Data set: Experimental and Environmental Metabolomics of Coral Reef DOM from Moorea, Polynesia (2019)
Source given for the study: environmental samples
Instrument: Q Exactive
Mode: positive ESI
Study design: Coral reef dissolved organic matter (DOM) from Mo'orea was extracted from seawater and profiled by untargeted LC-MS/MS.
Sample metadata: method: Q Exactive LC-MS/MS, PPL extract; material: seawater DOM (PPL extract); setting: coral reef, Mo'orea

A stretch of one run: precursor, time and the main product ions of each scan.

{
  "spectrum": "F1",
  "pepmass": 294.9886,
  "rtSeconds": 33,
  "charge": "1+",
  "ms2": [[77.0086, 5], [82.0139, 12], [99.9800, 8], [100.0244, 100], [117.9906, 77], [118.0350, 22], [136.0012, 41], [271.9729, 41], [289.9834, 38]]
}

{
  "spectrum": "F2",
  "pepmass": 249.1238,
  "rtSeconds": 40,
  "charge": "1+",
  "ms2": [[122.0727, 7], [203.1180, 6], [216.0897, 3], [231.0802, 3], [231.1131, 51], [231.1470, 6], [249.1253, 100]]
}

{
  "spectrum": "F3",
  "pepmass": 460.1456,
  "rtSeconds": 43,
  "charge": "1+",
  "ms2": [[229.0855, 27], [271.0968, 29], [287.0916, 34], [289.1073, 22], [315.0864, 35], [315.1234, 22], [333.0972, 44], [343.0810, 34], [343.1184, 43], [351.1081, 27], [361.0917, 65], [361.1292, 41], [371.1134, 21], [379.1031, 86], [379.1407, 23], [389.0863, 44], [389.1245, 45], [397.1117, 37], [407.0922, 100], [407.1380, 39], [425.1053, 89], [443.1150, 30]]
}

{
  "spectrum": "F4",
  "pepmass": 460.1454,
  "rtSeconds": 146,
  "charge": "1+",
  "ms2": [[186.1281, 25], [227.1065, 24], [271.0966, 24], [287.0912, 34], [301.1071, 25], [315.0865, 32], [315.1231, 24], [333.0966, 52], [343.0810, 30], [343.1183, 44], [361.0916, 66], [361.1290, 43], [362.1602, 26], [379.1015, 77], [380.1699, 90], [389.0805, 46], [389.1274, 41], [397.1124, 35], [407.0894, 89], [407.1458, 58], [425.1031, 100], [443.1142, 36]]
}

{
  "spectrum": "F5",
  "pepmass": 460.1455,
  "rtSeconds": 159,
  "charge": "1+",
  "ms2": [[114.0915, 38], [243.1017, 29], [271.0970, 36], [301.1081, 30], [315.0860, 37], [315.1232, 34], [333.0971, 53], [343.0819, 30], [343.1183, 44], [351.1079, 30], [361.0912, 82], [361.1288, 60], [371.1136, 30], [379.0994, 74], [379.1481, 38], [389.0797, 57], [389.1291, 51], [397.1117, 47], [407.0896, 100], [407.1456, 64], [425.0992, 97], [425.1499, 45]]
}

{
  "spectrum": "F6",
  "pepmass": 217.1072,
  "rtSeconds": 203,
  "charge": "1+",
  "ms2": [[83.0493, 19], [89.0598, 9], [101.0598, 15], [111.0441, 57], [127.0754, 5], [129.0546, 24], [155.0703, 100], [173.0810, 84], [189.1030, 6], [199.0970, 10], [217.1091, 58]]
}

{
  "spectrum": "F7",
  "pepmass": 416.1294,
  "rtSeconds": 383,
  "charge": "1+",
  "ms2": [[95.0492, 55], [99.0441, 58], [107.0855, 63], [109.0649, 40], [119.0859, 39], [123.0804, 54], [149.0964, 80], [167.1067, 42], [189.1274, 41], [207.1382, 74], [277.0091, 47], [317.1746, 56], [335.0531, 44], [335.1491, 65], [335.1857, 51], [345.1714, 42], [353.0607, 84], [353.1591, 65], [363.1429, 54], [363.1802, 100], [381.1482, 86], [381.1989, 80]]
}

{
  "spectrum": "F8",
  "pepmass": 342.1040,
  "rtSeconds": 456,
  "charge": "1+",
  "ms2": [[268.9785, 13], [284.0258, 13], [285.0099, 30], [303.0204, 5], [308.0621, 8], [324.0934, 100], [342.1040, 9]]
}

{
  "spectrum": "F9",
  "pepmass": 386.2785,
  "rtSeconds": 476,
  "ms2": [[119.0493, 26], [120.0526, 32], [121.0551, 15], [122.0569, 4], [192.1384, 43], [193.1419, 100], [194.1447, 92], [195.1473, 38]]
}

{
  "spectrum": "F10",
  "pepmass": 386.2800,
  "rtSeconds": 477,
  "ms2": [[119.0492, 28], [120.0526, 32], [121.0553, 16], [122.0570, 5], [192.1384, 45], [193.1419, 100], [194.1447, 94], [195.1474, 40]]
}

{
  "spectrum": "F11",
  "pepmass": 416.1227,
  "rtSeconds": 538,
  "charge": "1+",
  "ms2": [[91.0575, 16], [250.0747, 7], [284.0260, 11], [308.0621, 8], [324.0936, 100], [342.9974, 5], [359.0288, 18], [398.1125, 28], [416.1232, 14]]
}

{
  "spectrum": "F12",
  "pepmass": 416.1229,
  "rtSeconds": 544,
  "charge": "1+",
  "ms2": [[91.0576, 14], [250.0749, 7], [284.0260, 10], [308.0620, 7], [324.0937, 100], [342.9976, 4], [359.0289, 19], [398.1125, 28], [416.1235, 13]]
}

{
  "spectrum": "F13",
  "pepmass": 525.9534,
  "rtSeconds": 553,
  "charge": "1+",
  "ms2": [[225.0135, 6], [301.0116, 23], [318.9781, 14], [336.9882, 36], [354.9989, 100]]
}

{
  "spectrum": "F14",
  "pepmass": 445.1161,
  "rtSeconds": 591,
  "ms2": [[95.0855, 1], [409.2563, 31], [415.0695, 3], [429.0847, 3], [430.0928, 7], [445.1165, 100]]
}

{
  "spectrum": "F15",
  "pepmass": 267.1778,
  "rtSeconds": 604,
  "ms2": [[105.0335, 31], [149.0597, 100], [267.1776, 14]]
}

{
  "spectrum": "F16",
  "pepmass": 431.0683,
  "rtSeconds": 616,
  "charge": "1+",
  "ms2": [[91.0574, 93], [344.9768, 100], [351.2144, 4], [415.0370, 18]]
}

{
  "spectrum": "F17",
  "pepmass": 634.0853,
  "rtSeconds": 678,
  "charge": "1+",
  "ms2": [[91.0575, 21], [149.0449, 5], [167.0556, 7], [223.0639, 27], [225.0431, 27], [227.0225, 6], [268.9786, 4], [281.0511, 15], [283.0307, 10], [285.0098, 15], [297.0827, 6], [299.0620, 100], [355.0702, 35], [359.0287, 9], [371.1014, 11], [373.0812, 4]]
}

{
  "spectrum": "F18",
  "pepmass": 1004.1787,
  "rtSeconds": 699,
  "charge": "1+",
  "ms2": [[91.0574, 37], [149.0448, 11], [167.0555, 14], [221.0842, 4], [223.0637, 17], [225.0428, 20], [227.0220, 4], [239.0951, 9], [268.9791, 8], [281.0512, 14], [283.0304, 11], [285.0098, 29], [297.0832, 5], [299.0618, 100], [303.0210, 6], [344.9769, 5], [355.0700, 51], [359.0284, 21], [371.1016, 6], [373.0810, 7], [429.0870, 7]]
}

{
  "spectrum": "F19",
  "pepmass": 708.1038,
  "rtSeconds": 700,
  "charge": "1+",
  "ms2": [[91.0574, 20], [149.0449, 6], [167.0555, 9], [223.0638, 9], [225.0429, 9], [281.0509, 12], [283.0305, 10], [285.0096, 15], [297.0827, 5], [299.0618, 100], [355.0700, 24], [359.0286, 7], [371.1016, 5]]
}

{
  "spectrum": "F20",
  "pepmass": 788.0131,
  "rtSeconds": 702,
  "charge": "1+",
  "ms2": [[91.0574, 12], [223.0637, 10], [225.0430, 16], [281.0509, 14], [283.0305, 9], [285.0098, 9], [297.0826, 6], [299.0619, 100], [355.0701, 15]]
}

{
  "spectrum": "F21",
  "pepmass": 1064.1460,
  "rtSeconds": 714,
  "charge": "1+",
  "ms2": [[91.0574, 71], [149.0450, 24], [167.0555, 42], [221.0846, 6], [223.0637, 15], [225.0432, 23], [227.0221, 5], [239.0951, 15], [268.9790, 7], [281.0513, 10], [283.0303, 13], [285.0096, 23], [299.0619, 100], [303.0207, 6], [344.9762, 15], [355.0702, 22], [359.0289, 21], [415.0371, 10], [418.9953, 25], [460.9501, 5], [475.0041, 10], [563.0753, 5]]
}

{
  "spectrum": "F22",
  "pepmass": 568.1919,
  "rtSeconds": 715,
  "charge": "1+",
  "ms2": [[89.0596, 4], [91.0575, 40], [149.0449, 10], [167.0558, 20], [223.0638, 31], [225.0436, 19], [227.0218, 4], [237.0795, 84], [239.0955, 6], [268.9772, 6], [281.0513, 12], [283.0312, 5], [285.0099, 38], [297.0815, 5], [299.0621, 100], [303.0208, 7], [344.9763, 10], [355.0701, 71], [359.0284, 16], [371.1019, 21], [373.0809, 8], [415.0378, 9]]
}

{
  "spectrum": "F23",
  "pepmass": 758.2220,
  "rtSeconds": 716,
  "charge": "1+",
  "ms2": [[91.0575, 26], [149.0452, 16], [167.0556, 24], [221.0846, 10], [225.0430, 15], [227.0224, 4], [239.0953, 24], [281.0506, 12], [283.0308, 5], [285.0104, 8], [299.0620, 100], [344.9774, 13], [355.0705, 15], [359.0289, 37], [415.0378, 15], [429.0887, 13], [503.1078, 8]]
}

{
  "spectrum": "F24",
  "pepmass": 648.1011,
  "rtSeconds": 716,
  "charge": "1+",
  "ms2": [[89.0599, 5], [91.0574, 6], [149.0441, 7], [223.0636, 32], [225.0435, 23], [227.0215, 7], [237.0796, 61], [281.0502, 14], [283.0314, 8], [283.0814, 5], [297.0835, 6], [299.0620, 100], [301.2314, 5], [359.0284, 18], [375.8014, 5], [387.2871, 5], [564.5750, 5]]
}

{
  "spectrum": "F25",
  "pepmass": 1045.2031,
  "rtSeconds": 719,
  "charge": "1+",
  "ms2": [[91.0575, 100], [149.0450, 38], [167.0555, 68], [168.0563, 10], [221.0848, 6], [225.0436, 8], [239.0957, 19], [299.0618, 20], [300.0628, 9], [344.9762, 20], [345.9765, 11], [359.0287, 12], [360.0290, 5], [415.0370, 19], [416.0374, 12], [418.9960, 29], [419.9956, 17], [475.0043, 13], [476.0045, 11], [489.0594, 5], [493.0130, 5], [564.0748, 7]]
}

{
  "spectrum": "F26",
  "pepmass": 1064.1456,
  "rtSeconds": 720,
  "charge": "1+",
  "ms2": [[91.0574, 61], [149.0449, 21], [167.0556, 39], [223.0638, 16], [225.0433, 21], [227.0218, 5], [239.0950, 16], [268.9784, 4], [281.0513, 12], [283.0311, 11], [285.0097, 21], [299.0620, 100], [303.0193, 7], [344.9760, 8], [355.0703, 23], [359.0283, 24], [415.0369, 9], [418.9952, 21], [429.0895, 4], [460.9514, 5], [475.0028, 12], [563.0724, 6]]
}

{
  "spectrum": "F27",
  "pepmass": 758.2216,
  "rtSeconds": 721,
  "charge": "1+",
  "ms2": [[91.0574, 42], [149.0450, 23], [167.0556, 38], [221.0843, 13], [225.0430, 21], [227.0228, 5], [239.0950, 28], [281.0511, 13], [283.0307, 6], [285.0099, 11], [299.0619, 100], [342.9974, 4], [344.9767, 18], [355.0702, 11], [359.0288, 38], [415.0369, 13], [429.0889, 9], [503.1085, 5]]
}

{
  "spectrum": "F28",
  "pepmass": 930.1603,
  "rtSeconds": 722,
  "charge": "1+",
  "ms2": [[91.0575, 36], [149.0451, 10], [167.0555, 16], [223.0638, 15], [225.0431, 17], [227.0223, 4], [239.0953, 7], [268.9786, 6], [281.0511, 12], [283.0307, 10], [285.0099, 23], [297.0822, 5], [299.0620, 100], [303.0207, 4], [344.9767, 5], [355.0701, 32], [359.0289, 23], [371.1013, 5], [373.0811, 5], [429.0892, 5]]
}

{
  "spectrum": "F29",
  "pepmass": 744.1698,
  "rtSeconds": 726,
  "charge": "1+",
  "ms2": [[91.0574, 71], [149.0450, 44], [167.0556, 62], [221.0847, 24], [223.0641, 7], [225.0430, 25], [239.0952, 67], [281.0511, 14], [283.0315, 8], [285.0098, 15], [299.0619, 100], [344.9767, 19], [355.0703, 19], [359.0280, 6], [400.9829, 13], [415.0368, 14], [418.9957, 92], [460.9513, 15], [478.9629, 9], [489.0562, 33], [534.9709, 18], [549.0201, 6]]
}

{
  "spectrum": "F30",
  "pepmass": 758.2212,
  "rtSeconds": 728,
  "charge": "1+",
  "ms2": [[91.0574, 33], [149.0449, 24], [167.0555, 33], [221.0845, 11], [225.0430, 21], [227.0224, 5], [239.0950, 25], [281.0509, 13], [283.0305, 5], [285.0104, 8], [299.0619, 100], [341.0184, 4], [344.9764, 17], [355.0705, 12], [359.0287, 42], [415.0367, 13], [429.0889, 10], [503.1084, 6]]
}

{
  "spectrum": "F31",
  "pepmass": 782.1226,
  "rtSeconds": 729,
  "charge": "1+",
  "ms2": [[91.0574, 34], [149.0449, 6], [167.0555, 8], [223.0637, 18], [225.0429, 15], [239.0950, 5], [268.9785, 9], [281.0510, 15], [283.0305, 11], [285.0097, 30], [297.0826, 5], [299.0618, 100], [303.0202, 5], [355.0700, 41], [359.0285, 11], [371.1016, 5], [373.0807, 5]]
}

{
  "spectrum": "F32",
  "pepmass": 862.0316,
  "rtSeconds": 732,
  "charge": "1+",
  "ms2": [[91.0574, 17], [149.0449, 5], [167.0555, 8], [223.0638, 11], [225.0430, 11], [281.0510, 14], [283.0305, 11], [285.0099, 14], [297.0827, 5], [299.0619, 100], [344.9768, 5], [355.0701, 18], [359.0290, 5]]
}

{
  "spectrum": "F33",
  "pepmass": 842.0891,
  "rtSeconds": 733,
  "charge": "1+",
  "ms2": [[91.0574, 64], [149.0450, 24], [167.0556, 40], [223.0640, 9], [225.0432, 16], [239.0954, 9], [281.0509, 12], [283.0308, 14], [299.0620, 100], [344.9769, 35], [359.0294, 7], [400.9832, 4], [415.0370, 25], [418.9954, 29], [460.9511, 7], [475.0038, 11], [478.9636, 4], [489.0553, 7], [563.0750, 5]]
}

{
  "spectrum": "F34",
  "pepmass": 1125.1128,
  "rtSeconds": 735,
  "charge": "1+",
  "ms2": [[91.0575, 100], [149.0452, 50], [167.0557, 61], [168.0559, 7], [221.0848, 15], [225.0432, 13], [239.0964, 30], [240.0975, 10], [285.0079, 7], [299.0632, 17], [344.9755, 20], [359.0280, 11], [360.0272, 8], [400.9857, 9], [402.9628, 9], [415.0406, 7], [416.0391, 11], [418.9958, 60], [419.9954, 48], [475.0043, 13], [476.0057, 12], [490.0568, 13]]
}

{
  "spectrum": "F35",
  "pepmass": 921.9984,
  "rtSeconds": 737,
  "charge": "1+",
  "ms2": [[91.0575, 85], [149.0450, 31], [167.0556, 57], [299.0628, 5], [344.9768, 7], [359.0294, 9], [400.9839, 9], [402.9644, 5], [418.9956, 100], [475.0047, 10], [489.0562, 19]]
}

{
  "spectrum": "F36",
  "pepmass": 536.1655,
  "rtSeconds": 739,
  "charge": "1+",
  "ms2": [[91.0573, 14], [149.0449, 23], [167.0554, 27], [221.0844, 4], [223.0636, 5], [225.0429, 5], [239.0949, 8], [281.0510, 18], [283.0304, 7], [299.0617, 100], [344.9765, 15], [359.0285, 9], [415.0367, 13]]
}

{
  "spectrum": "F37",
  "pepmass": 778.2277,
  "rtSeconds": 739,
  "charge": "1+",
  "ms2": [[91.0575, 65], [149.0449, 12], [167.0556, 14], [223.0642, 32], [225.0423, 25], [227.0225, 8], [268.9789, 11], [281.0501, 12], [285.0097, 60], [297.0846, 5], [299.0620, 75], [299.0938, 5], [303.0203, 13], [341.0209, 7], [344.9784, 5], [355.0703, 100], [359.0289, 58], [371.1021, 24], [373.0826, 13], [429.0869, 20], [445.1187, 5]]
}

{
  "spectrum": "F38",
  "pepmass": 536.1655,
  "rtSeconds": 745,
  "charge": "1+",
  "ms2": [[91.0574, 13], [149.0450, 19], [167.0555, 27], [223.0637, 5], [225.0431, 4], [239.0950, 7], [281.0511, 15], [283.0308, 5], [299.0620, 100], [344.9767, 16], [359.0285, 9], [415.0370, 13], [503.1079, 5]]
}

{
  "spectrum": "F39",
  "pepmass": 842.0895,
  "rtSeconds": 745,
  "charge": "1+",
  "ms2": [[91.0574, 85], [149.0449, 42], [167.0556, 72], [221.0847, 15], [225.0421, 12], [239.0953, 34], [281.0519, 12], [283.0308, 9], [299.0619, 100], [344.9764, 41], [359.0287, 11], [400.9832, 7], [415.0372, 37], [418.9956, 39], [433.0461, 6], [460.9524, 28], [475.0045, 14], [478.9632, 12], [489.0551, 11], [493.0132, 7], [549.0262, 6], [563.0747, 5]]
}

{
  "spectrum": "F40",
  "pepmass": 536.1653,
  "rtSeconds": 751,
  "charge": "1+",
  "ms2": [[91.0575, 12], [149.0451, 20], [167.0556, 27], [221.0842, 5], [225.0431, 4], [239.0948, 6], [281.0510, 14], [283.0314, 6], [299.0621, 100], [344.9772, 16], [359.0284, 10], [415.0374, 11], [503.1095, 5]]
}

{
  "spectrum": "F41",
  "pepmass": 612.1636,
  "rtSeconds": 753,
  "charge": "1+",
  "ms2": [[91.0575, 12], [223.0638, 30], [225.0432, 26], [227.0227, 6], [281.0515, 14], [283.0298, 5], [285.0100, 14], [297.0829, 12], [299.0620, 100], [355.0703, 43], [373.0808, 7]]
}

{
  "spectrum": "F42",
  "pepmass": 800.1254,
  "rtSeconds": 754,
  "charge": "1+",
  "ms2": [[91.0575, 63], [167.0546, 18], [186.9713, 17], [188.9679, 27], [223.0346, 34], [223.0640, 100], [225.0442, 94], [227.0223, 21], [241.0009, 39], [242.9973, 64], [259.0102, 15], [261.0085, 32], [277.0219, 27], [279.0191, 56], [285.0095, 41], [299.0623, 82], [355.0701, 40], [394.9945, 20], [469.0113, 16], [543.0300, 37], [561.0429, 18], [765.0884, 16]]
}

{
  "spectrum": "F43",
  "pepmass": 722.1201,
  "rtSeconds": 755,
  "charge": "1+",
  "ms2": [[91.0577, 15], [91.8897, 5], [149.0458, 4], [167.0559, 8], [221.0810, 4], [223.0644, 6], [225.0439, 12], [227.0228, 4], [237.0795, 41], [239.0949, 5], [281.0532, 14], [283.0314, 8], [285.0120, 11], [297.0835, 5], [299.0621, 100], [327.0787, 8], [355.0707, 13], [359.0305, 5], [453.2174, 6], [579.3596, 7], [705.5020, 14]]
}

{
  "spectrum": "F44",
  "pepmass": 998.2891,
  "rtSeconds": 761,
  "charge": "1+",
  "ms2": [[91.0575, 88], [149.0450, 18], [167.0556, 30], [223.0643, 13], [225.0432, 22], [227.0229, 7], [239.0950, 12], [268.9789, 20], [281.0511, 12], [283.0310, 5], [285.0099, 62], [299.0623, 81], [303.0201, 12], [341.0185, 10], [342.9984, 8], [344.9766, 6], [355.0703, 100], [359.0288, 83], [371.1016, 22], [373.0816, 14], [415.0378, 6], [429.0882, 26]]
}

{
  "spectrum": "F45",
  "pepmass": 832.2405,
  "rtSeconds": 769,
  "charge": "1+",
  "ms2": [[91.0575, 42], [149.0450, 14], [167.0557, 25], [221.0851, 20], [225.0430, 17], [227.0231, 5], [239.0954, 47], [268.9789, 8], [281.0521, 11], [283.0316, 7], [285.0099, 27], [299.0621, 89], [303.0204, 6], [344.9763, 11], [355.0704, 100], [359.0294, 26], [373.0805, 12], [415.0369, 8], [418.9958, 6], [429.0889, 5]]
}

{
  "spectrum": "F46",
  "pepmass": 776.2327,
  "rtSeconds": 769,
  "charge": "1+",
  "ms2": [[91.0575, 76], [149.0451, 19], [167.0556, 26], [223.0639, 34], [225.0432, 28], [227.0226, 7], [239.0951, 5], [268.9786, 16], [281.0511, 15], [283.0305, 7], [285.0100, 60], [297.0830, 7], [299.0620, 95], [303.0206, 12], [341.0179, 7], [342.9976, 5], [344.9768, 7], [355.0703, 100], [359.0289, 63], [371.1016, 26], [373.0809, 12], [429.0891, 21]]
}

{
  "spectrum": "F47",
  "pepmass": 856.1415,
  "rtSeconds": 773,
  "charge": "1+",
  "ms2": [[91.0575, 36], [149.0450, 7], [167.0556, 13], [223.0639, 21], [225.0432, 19], [227.0226, 4], [239.0953, 5], [268.9785, 8], [281.0513, 14], [283.0306, 12], [285.0100, 26], [297.0833, 6], [299.0620, 100], [303.0214, 5], [355.0703, 46], [359.0290, 33], [371.1013, 9], [373.0810, 6], [429.0889, 12]]
}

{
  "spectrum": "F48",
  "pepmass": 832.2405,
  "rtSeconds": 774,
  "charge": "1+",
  "ms2": [[91.0575, 66], [149.0450, 27], [167.0557, 39], [221.0844, 21], [225.0431, 27], [227.0221, 5], [239.0953, 54], [268.9788, 7], [281.0509, 14], [283.0307, 7], [285.0102, 42], [299.0621, 100], [303.0205, 7], [342.9980, 5], [344.9766, 16], [355.0703, 90], [359.0286, 27], [373.0798, 11], [415.0363, 8], [418.9979, 10], [429.0899, 6]]
}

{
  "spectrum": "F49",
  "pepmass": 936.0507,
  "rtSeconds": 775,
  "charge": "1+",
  "ms2": [[91.0574, 25], [149.0450, 4], [167.0556, 7], [223.0639, 11], [225.0431, 12], [239.0951, 4], [268.9785, 6], [281.0513, 12], [283.0307, 12], [285.0099, 19], [297.0828, 4], [299.0620, 100], [303.0205, 4], [355.0703, 20], [359.0287, 5]]
}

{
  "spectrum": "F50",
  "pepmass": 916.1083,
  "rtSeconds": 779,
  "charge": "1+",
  "ms2": [[91.0574, 36], [149.0450, 14], [167.0556, 24], [221.0850, 4], [223.0641, 6], [225.0433, 9], [239.0948, 10], [281.0511, 13], [283.0307, 10], [285.0101, 11], [297.0822, 4], [299.0620, 100], [344.9768, 9], [355.0703, 13], [359.0298, 5], [415.0373, 9], [418.9956, 21], [475.0036, 7], [489.0544, 4]]
}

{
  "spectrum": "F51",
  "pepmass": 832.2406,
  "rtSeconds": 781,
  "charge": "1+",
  "ms2": [[91.0574, 72], [114.0735, 4], [149.0449, 26], [167.0556, 38], [221.0843, 22], [225.0432, 25], [227.0227, 7], [239.0951, 59], [268.9784, 11], [281.0510, 11], [283.0316, 6], [285.0098, 42], [299.0620, 100], [303.0215, 8], [342.9979, 4], [344.9775, 17], [355.0704, 99], [359.0291, 28], [373.0813, 13], [415.0363, 10], [418.9942, 8], [429.0883, 7]]
}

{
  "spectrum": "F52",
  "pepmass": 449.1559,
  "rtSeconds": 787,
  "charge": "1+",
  "ms2": [[91.0543, 5], [105.0699, 6], [281.0992, 5], [363.0719, 7], [365.0871, 4], [381.0822, 18], [383.0978, 47], [385.1138, 19], [403.1240, 100], [408.1289, 10], [421.1346, 74], [426.1399, 59], [444.1512, 12]]
}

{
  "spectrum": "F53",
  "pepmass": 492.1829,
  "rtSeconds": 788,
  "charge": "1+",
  "ms2": [[204.0447, 25], [205.0521, 17], [217.0528, 9], [218.0603, 39], [232.0760, 20], [246.0913, 16], [285.0097, 14], [288.1393, 9], [297.0095, 26], [299.0259, 9], [311.0250, 13], [325.0406, 8], [339.0560, 9], [367.0882, 13], [385.0965, 11], [387.1136, 11], [405.1239, 40], [410.1292, 19], [423.1349, 96], [428.1403, 100], [446.1513, 82], [451.1554, 11]]
}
